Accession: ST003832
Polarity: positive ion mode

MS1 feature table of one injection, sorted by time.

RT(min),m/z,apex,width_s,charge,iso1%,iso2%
0.64,122.096,3.5e5,22,-,-,-
0.69,83.060,4.3e5,47,-,-,-
0.97,144.982,4.0e5,22,-,-,-
0.97,122.096,3.8e5,19,-,-,-
0.97,130.159,3.4e5,12,-,-,-
1.00,182.190,1.1e5,73,1,17,-
1.44,902.574,2.9e5,15,1,60,-
1.44,840.572,2.5e5,14,1,62,-
1.44,839.562,1.9e5,18,-,-,-
1.44,814.558,1.8e5,20,1,58,-
1.44,577.519,1.6e5,9,-,-,-
1.44,87.622,1.3e5,14,-,-,-
1.44,603.534,1.2e5,29,1,54,-
1.44,625.518,1.2e5,20,-,-,-
1.44,339.289,7.8e4,9,-,-,-
1.46,887.563,3.0e5,18,1,69,-
1.46,788.542,3.0e5,12,1,62,-
1.46,836.542,2.9e5,11,1,61,-
1.46,812.543,2.9e5,14,1,50,-
1.46,869.370,2.6e5,11,1,62,-
1.46,885.365,2.3e5,9,-,-,-
1.46,776.553,1.7e5,12,1,67,-
1.46,885.546,1.6e5,8,1,76,-
1.46,605.550,1.4e5,18,-,-,-
1.46,748.524,1.4e5,17,-,-,-
1.46,81.504,1.4e5,15,-,-,-
1.46,722.509,1.3e5,18,-,-,-
1.46,84.395,1.0e5,24,-,-,-
1.46,629.194,8.8e4,12,-,-,-
1.46,776.231,8.1e4,15,-,-,-
1.46,85.393,6.9e4,23,-,-,-
1.46,100.509,5.8e4,8,-,-,-
1.46,87.839,5.4e4,8,-,-,-
1.49,902.393,3.4e5,11,1,56,-
1.49,762.527,2.7e5,12,1,35,60
1.49,663.453,2.6e5,12,1,48,-
1.49,880.587,2.5e5,12,1,55,-
1.49,822.598,2.4e5,15,1,60,-
1.49,351.243,2.3e5,11,3,78,-
1.49,882.600,2.2e5,17,1,55,-
